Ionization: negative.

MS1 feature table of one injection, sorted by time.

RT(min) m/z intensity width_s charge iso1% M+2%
2.36 300.120 1.3e6 19 - - -
2.36 780.315 1.2e6 4 1 42 -
2.36 297.055 1.2e6 8 - - -
2.36 492.221 1.2e6 8 - - -
2.36 371.193 1.1e6 7 - - -
2.36 545.256 1.0e6 4 - - -
2.36 443.214 1.0e6 25 - - -
2.36 596.196 1.0e6 5 1 47 -
2.36 264.055 8.7e5 6 - - -
2.36 447.172 8.6e5 7 - - -
2.36 387.152 8.3e5 7 - - -
2.37 469.205 3.2e6 4 1 24 21
2.37 437.215 2.0e6 3 - - -
2.37 257.114 1.2e6 6 - - -
2.37 457.158 8.6e5 10 - - -
2.37 373.173 4.3e6 14 1 15 -
2.37 447.209 4.1e6 4 1 18 -
2.37 399.188 1.6e6 7 - - -
2.37 487.210 1.5e6 5 2 42 -
2.37 975.427 1.0e6 4 1 57 -
2.37 322.060 8.4e5 8 - - -
2.39 268.178 1.4e6 6 - - -
2.39 693.332 1.2e6 4 - - -
2.39 553.156 8.7e5 7 - - -
2.39 355.162 8.4e5 4 - - -
2.40 625.224 1.5e6 4 - - -
2.40 609.158 1.2e6 3 - - -
2.40 285.146 1.0e6 5 - - -
2.40 361.162 1.0e6 9 - - -
2.41 322.141 1.3e6 14 - - -
2.41 127.050 9.2e5 6 - - -
2.41 240.135 5.3e6 5 1 12 -
2.41 266.151 1.4e6 5 - - -
2.41 640.193 1.0e6 7 - - -
2.41 570.126 9.5e5 4 1 43 -
2.42 633.292 4.8e6 3 1 30 -
2.42 484.241 4.8e6 5 1 23 -
2.42 556.138 4.5e6 5 1 24 -
2.42 657.310 4.4e6 3 1 31 -
2.42 253.119 3.4e6 4 - - -
2.42 576.234 2.9e6 4 1 38 -
2.42 426.118 2.6e6 4 - - -
2.42 615.182 2.4e6 4 - - -
2.42 603.299 2.3e6 3 - - -
2.42 617.140 2.0e6 4 1 37 -
2.42 251.104 1.9e6 4 - - -
2.42 686.300 1.6e6 4 1 35 -
2.42 229.065 1.5e6 4 - - -
2.42 691.279 1.4e6 4 1 30 -
2.42 209.093 1.4e6 4 - - -
2.43 342.130 6.6e6 7 1 13 -
2.43 149.027 4.5e6 6 - - -
2.43 176.038 2.6e6 7 - - -
2.43 546.241 2.1e6 4 - - -
2.43 488.236 2.0e6 5 - - -
2.43 642.203 1.9e6 4 1 25 -
2.43 499.204 1.8e6 4 - - -
2.43 612.263 1.4e6 9 1 33 -
2.43 590.231 1.3e6 4 - - -
2.43 283.120 1.2e6 4 - - -
2.43 506.236 9.7e5 6 - - -
2.44 286.177 2.2e6 5 - - -
2.44 278.115 2.2e6 5 - - -
2.44 305.081 1.9e6 4 - - -
2.44 430.129 1.1e6 4 - - -
2.44 491.134 1.1e6 6 - - -
2.46 618.671 6.3e6 5 2 51 -
2.46 440.251 5.9e6 4 1 26 -
2.46 301.177 2.8e6 11 - - -
2.46 300.193 2.0e6 9 - - -
2.46 522.232 1.6e6 3 - - -
2.46 361.028 4.0e6 5 - - -
2.46 477.210 1.9e6 3 - - -
2.46 357.214 1.7e6 5 - - -
2.46 521.174 1.5e6 3 2 44 -
2.46 490.168 1.5e6 4 - - -
2.46 419.215 9.8e5 3 - - -
2.46 732.304 9.3e5 3 - - -
2.46 314.172 9.2e5 10 - - -
2.47 263.071 6.6e6 10 1 10 -
2.47 456.210 3.3e6 6 1 23 -
2.47 458.226 1.6e6 4 - - -
2.47 350.135 1.2e6 5 - - -
2.47 684.252 1.1e6 3 - - -
2.47 332.126 1.1e6 4 - - -
2.47 463.267 9.1e5 6 - - -
2.48 264.099 1.3e6 3 - - -
2.48 277.086 1.0e6 5 - - -
2.48 433.230 9.8e5 3 - - -
2.48 566.258 8.9e5 4 - - -
2.49 321.026 2.2e6 8 - - -
2.50 775.305 1.2e6 4 - - -
2.50 353.048 1.2e6 9 - - -
2.50 371.157 9.6e5 15 - - -
2.50 475.150 1.8e6 4 - - -
2.50 354.106 9.4e5 5 - - -
2.50 536.235 8.5e5 3 - - -
2.50 201.088 8.4e5 9 - - -
2.51 648.183 1.5e6 4 - - -
2.51 489.220 9.9e5 6 - - -
2.51 627.227 9.1e5 4 - - -
2.52 298.141 3.6e6 4 - - -
2.52 610.669 2.8e6 8 2 48 -
2.52 650.140 1.7e6 4 1 37 -
2.52 670.341 1.2e6 13 - - -
2.53 572.268 5.8e6 3 1 22 -
2.53 587.266 5.7e6 6 1 30 -
2.53 444.108 2.0e6 4 - - -
2.53 243.044 1.8e6 4 - - -
2.53 413.240 1.3e6 3 - - -
2.53 571.272 9.2e5 11 - - -
2.53 129.102 8.3e5 5 - - -
2.54 688.315 6.3e6 4 1 37 -
2.54 439.220 5.8e6 3 1 22 -
2.54 429.199 4.2e6 5 1 14 -
2.54 538.705 2.7e6 3 2 49 -
2.54 529.262 2.4e6 4 - - -
2.54 360.123 1.4e6 4 - - -
2.54 391.071 1.2e6 3 - - -
2.54 235.109 1.2e6 3 - - -
2.54 328.188 8.7e5 5 - - -
2.54 659.272 5.8e6 4 1 34 14
2.54 404.204 4.5e6 4 - - -
2.54 272.125 2.1e6 5 - - -
2.54 275.104 2.0e6 7 - - -
2.54 273.146 1.9e6 9 - - -
2.54 600.300 8.9e5 22 - - -
2.54 563.247 8.6e5 2 - - -
2.54 850.405 8.6e5 4 - - -
2.54 155.082 8.6e5 14 - - -
2.54 471.173 8.5e5 9 - - -
2.55 116.050 4.1e6 5 - - -
2.55 365.135 3.6e6 7 1 19 -
2.55 401.168 3.0e6 4 - - -
2.55 111.008 2.8e6 42 - - -
2.55 712.268 2.0e6 6 - - -
2.55 747.295 1.7e6 3 - - -
2.55 142.065 1.4e6 4 - - -
2.55 486.239 1.4e6 2 - - -
2.55 346.144 1.4e6 8 - - -
2.55 371.230 1.3e6 3 - - -
2.56 509.165 6.8e6 6 1 19 -
2.56 576.253 5.9e6 3 1 27 19
2.56 180.066 2.9e6 5 - - -
2.56 600.210 2.3e6 3 2 57 -
2.56 175.061 2.2e6 7 - - -
2.56 492.256 1.9e6 7 - - -
2.56 839.390 1.9e6 3 1 43 -
2.56 219.051 1.5e6 4 - - -
2.56 436.192 1.3e6 6 - - -
2.56 429.234 1.3e6 3 - - -
2.56 330.130 1.2e6 7 - - -
2.56 339.086 1.1e6 4 - - -
2.56 694.316 1.0e6 3 - - -
2.56 455.080 1.0e6 7 - - -
2.56 212.056 9.9e5 6 - - -
2.56 399.152 9.6e5 17 - - -
2.56 265.119 9.5e5 3 - - -
2.56 145.061 8.4e5 5 - - -
2.57 528.278 6.0e6 3 - - -
2.57 254.067 5.3e6 3 1 12 -
2.57 609.666 3.1e6 5 2 62 -
2.57 445.194 2.5e6 14 - - -
2.57 322.060 2.4e6 4 - - -
2.57 542.156 2.2e6 3 1 47 -
2.57 440.080 1.6e6 4 - - -
2.57 424.122 1.4e6 2 - - -
2.57 540.197 1.4e6 2 - - -
2.57 704.348 1.2e6 4 - - -
2.57 210.077 9.7e5 9 - - -
2.57 109.016 9.3e5 14 - - -
2.57 513.267 9.1e5 3 - - -
2.57 487.215 8.8e5 3 - - -
2.57 474.081 8.4e5 4 - - -
2.57 223.072 8.3e5 4 - - -
2.58 399.104 5.4e6 3 1 20 -
2.58 470.225 2.2e6 5 - - -
2.58 226.119 2.0e6 11 - - -
2.58 771.235 1.3e6 2 - - -
2.58 536.212 1.0e6 2 - - -
2.58 309.076 8.5e5 3 - - -
2.58 318.149 3.6e6 3 - - -
2.58 390.188 2.8e6 4 - - -
2.58 451.629 2.4e6 4 2 51 -
2.58 500.145 9.7e5 2 - - -
2.58 74.808 9.0e5 3 - - -
2.59 579.190 4.4e6 5 1 13 -
2.59 904.265 2.3e6 4 - - -
2.59 395.167 1.9e6 4 - - -
2.59 615.262 1.8e6 5 - - -
2.59 431.214 1.7e6 5 - - -
2.59 341.135 1.5e6 3 - - -
2.59 589.292 9.2e5 7 - - -
2.59 687.331 8.7e5 2 - - -
2.60 526.161 2.1e6 3 - - -
2.60 341.183 2.0e6 3 - - -
2.60 374.192 1.6e6 3 - - -
2.60 657.240 1.2e6 4 - - -
2.61 332.183 4.3e6 4 - - -
2.61 242.013 2.8e6 6 - - -
2.61 342.088 1.8e6 4 - - -
2.61 556.261 1.2e6 4 - - -
2.61 590.252 1.2e6 3 - - -
2.61 659.199 1.1e6 3 - - -
2.61 866.382 1.1e6 3 - - -
2.61 272.162 1.1e6 3 - - -
2.61 523.225 1.0e6 3 - - -
2.61 824.299 9.9e5 2 - - -
2.61 330.113 9.9e5 3 - - -
2.61 524.203 9.4e5 2 - - -
2.61 573.325 9.1e5 2 - - -
2.62 847.332 4.0e6 3 1 38 -
2.62 350.172 3.5e6 4 - - -
2.62 691.279 3.2e6 4 1 44 -
2.62 423.163 2.2e6 3 2 33 -
2.62 604.284 1.5e6 10 - - -
2.62 192.066 1.3e6 7 - - -
2.62 127.087 1.2e6 4 - - -
2.62 603.263 1.1e6 2 - - -
2.62 654.346 1.0e6 2 - - -
2.62 112.039 1.0e6 4 - - -
2.62 217.082 8.9e5 3 - - -
2.62 303.120 8.3e5 25 - - -
2.62 167.082 5.4e6 3 - - -
2.62 519.158 5.2e6 3 1 22 -
2.62 279.099 4.6e6 6 - - -
2.62 358.198 3.1e6 5 1 18 -
2.62 543.242 3.0e6 4 - - -
2.62 228.100 2.6e6 4 - - -
2.62 211.072 2.4e6 3 - - -
2.62 341.097 1.0e6 5 - - -
2.62 345.109 1.0e6 4 - - -
2.62 427.185 9.5e5 7 - - -
2.62 486.220 9.4e5 11 - - -
2.62 458.031 9.3e5 6 - - -
2.62 325.034 9.0e5 5 - - -
2.62 406.209 8.8e5 7 - - -
2.63 359.001 5.6e6 4 1 20 -
2.63 210.129 2.0e6 8 - - -
2.63 570.686 1.5e6 9 - - -
2.63 248.056 1.3e6 5 - - -
2.63 414.236 1.1e6 2 - - -
2.63 319.096 9.7e5 4 - - -
2.64 663.284 3.2e6 3 1 35 -
2.64 562.272 3.1e6 5 1 26 -
2.64 588.290 2.8e6 7 - - -
2.64 341.147 2.0e6 8 - - -
2.64 346.108 1.1e6 3 - - -
2.64 400.085 1.1e6 7 - - -
2.64 325.071 9.2e5 3 - - -
2.64 746.283 8.8e5 2 - - -
2.65 721.326 3.9e6 4 1 33 -
2.65 631.187 3.7e6 4 2 61 -
2.65 251.067 3.6e6 4 - - -
2.65 374.172 1.7e6 4 - - -
2.65 386.048 1.7e6 4 - - -
2.65 547.225 1.6e6 6 - - -
2.65 694.245 1.3e6 3 - - -
2.65 483.220 1.0e6 8 - - -
2.65 293.115 9.4e5 20 - - -
2.65 347.165 8.3e5 9 - - -
2.66 328.054 2.1e6 8 - - -
2.66 454.621 1.9e6 4 2 41 -
2.66 235.028 1.5e6 5 - - -
2.66 444.247 1.2e6 2 - - -
2.66 542.246 1.2e6 5 - - -
2.66 719.347 1.2e6 3 - - -
2.66 336.120 1.0e6 3 - - -
2.66 732.305 9.7e5 3 - - -
2.66 651.262 9.5e5 6 - - -
2.66 763.347 4.0e6 3 1 31 -
2.66 292.050 1.1e6 6 - - -
2.66 421.220 1.0e6 2 - - -
2.67 346.162 4.8e6 13 - - -
2.67 448.085 2.4e6 4 - - -
2.67 188.035 8.9e5 6 - - -
2.68 632.341 5.3e6 2 1 31 -
2.68 450.199 3.9e6 4 1 23 -
2.68 281.024 3.4e6 6 - - -
2.68 273.109 3.0e6 8 - - -
2.68 469.205 2.5e6 4 - - -
2.68 587.214 2.3e6 3 - - -
2.68 845.272 1.5e6 3 - - -
2.68 521.155 1.5e6 5 - - -
2.68 488.236 1.4e6 6 - - -
2.68 376.144 9.9e5 3 - - -
2.68 654.190 9.6e5 5 2 51 -
2.68 773.368 9.4e5 2 - - -
2.69 181.050 6.6e6 4 1 9 -
2.69 190.054 5.6e6 4 - - -
2.69 452.179 4.1e6 6 - - -
2.69 569.683 3.8e6 4 2 58 -
2.69 372.214 3.2e6 3 - - -
2.69 529.263 2.5e6 6 - - -
2.69 624.192 2.1e6 7 - - -
2.69 545.637 1.6e6 6 2 59 -
2.69 535.262 1.5e6 4 - - -
2.69 208.061 1.4e6 4 - - -
2.69 656.290 9.6e5 4 - - -
2.69 255.099 8.9e5 6 - - -
2.69 357.178 8.7e5 8 - - -
2.70 295.141 1.2e6 4 - - -
2.70 424.122 1.2e6 4 - - -
2.70 285.055 1.2e6 2 - - -
2.70 389.193 1.1e6 10 - - -
2.70 220.065 9.0e5 3 - - -
2.71 571.273 4.5e6 2 - - -
2.71 543.221 4.4e6 3 - - -
2.71 161.081 2.7e6 5 - - -
2.71 482.214 2.1e6 4 - - -
2.71 286.177 1.9e6 4 - - -
2.71 321.109 1.5e6 4 - - -
2.71 329.136 1.4e6 4 - - -
2.71 524.213 1.4e6 2 - - -
2.71 345.177 1.2e6 15 - - -
2.71 453.182 8.9e5 5 - - -
2.71 498.137 8.6e5 8 - - -
2.71 397.172 8.4e5 2 - - -
2.72 417.235 2.3e6 3 - - -
2.72 476.215 2.0e6 2 - - -
2.72 229.119 2.0e6 6 - - -
2.72 255.135 1.7e6 3 - - -
2.72 505.161 8.8e5 2 - - -
2.72 372.177 8.7e5 11 - - -
2.72 581.258 8.6e5 3 - - -
2.73 550.263 5.9e6 3 1 24 -
2.73 259.093 4.0e6 4 - - -
2.73 645.310 3.7e6 3 1 30 -
2.73 743.251 3.6e6 3 1 34 -
2.73 175.061 3.2e6 6 - - -
2.73 365.156 2.0e6 3 - - -
2.73 286.105 8.7e5 4 - - -
2.73 452.080 8.3e5 2 - - -
2.74 423.163 4.5e6 3 2 30 -
2.74 343.199 2.1e6 6 - - -
2.74 675.230 1.5e6 3 - - -
2.74 412.184 1.4e6 5 - - -
2.74 229.065 8.3e5 5 - - -
2.74 574.275 3.9e6 3 1 24 -
2.74 261.124 3.7e6 4 - - -
2.74 330.113 3.4e6 3 - - -
2.74 549.279 3.0e6 8 - - -
2.74 401.204 2.5e6 8 - - -
2.74 445.213 1.6e6 4 - - -
2.74 536.210 1.3e6 5 - - -
2.74 331.171 1.2e6 5 - - -
2.74 516.212 8.9e5 2 - - -
2.74 426.201 8.8e5 8 - - -
2.75 385.173 6.5e6 4 1 16 -
2.75 607.213 4.9e6 3 1 25 -
2.75 409.246 2.5e6 7 1 26 -
2.75 247.109 2.1e6 3 - - -
2.75 312.156 1.5e6 3 - - -
2.75 567.158 1.3e6 5 2 47 -
2.75 282.110 1.2e6 3 - - -
2.75 614.207 1.0e6 6 2 62 -
2.75 420.087 9.9e5 2 - - -
2.75 451.183 8.7e5 7 - - -
2.76 526.288 3.1e6 3 1 29 -
2.76 678.274 1.6e6 3 1 35 -
2.76 356.166 1.2e6 4 - - -
2.77 298.141 5.9e6 4 1 16 -
2.77 413.240 5.6e6 4 1 22 -
2.77 369.178 2.4e6 3 - - -
2.77 169.098 1.6e6 6 - - -
2.77 258.052 1.3e6 3 - - -
2.78 240.135 6.7e6 4 1 10 -
2.78 566.258 5.7e6 3 1 25 -
2.78 248.060 3.7e6 3 - - -
2.78 433.194 2.4e6 4 - - -
2.78 378.107 1.8e6 3 - - -
2.78 230.049 1.7e6 3 - - -
2.78 261.088 1.3e6 5 - - -
2.78 442.196 1.0e6 6 - - -
2.79 389.052 5.8e6 4 1 16 14
2.79 162.055 3.4e6 5 - - -
2.79 443.215 2.6e6 3 - - -
2.79 174.055 1.9e6 6 - - -
2.79 513.267 1.6e6 3 - - -
2.79 477.283 1.5e6 3 - - -
2.79 746.358 1.5e6 3 - - -
2.79 190.050 1.4e6 4 - - -
2.79 520.251 1.3e6 5 - - -
2.79 344.219 1.2e6 3 - - -
2.79 631.293 1.1e6 3 - - -
2.79 525.304 8.7e5 2 - - -
2.79 535.117 5.3e6 4 1 22 -
2.79 557.257 4.9e6 3 1 24 -
2.79 484.241 2.8e6 4 1 24 -
2.79 137.024 1.7e6 7 - - -
2.79 441.235 1.2e6 3 - - -
2.79 80.964 1.1e6 14 - - -
2.79 395.167 9.4e5 4 - - -
2.79 379.010 9.3e5 3 - - -
2.79 576.231 9.1e5 3 - - -
2.79 547.256 8.3e5 2 - - -
2.80 629.278 6.7e6 3 1 30 -
2.80 521.192 5.4e6 3 1 24 -
2.80 376.188 5.0e6 5 1 22 -
2.80 413.168 2.8e6 5 - - -
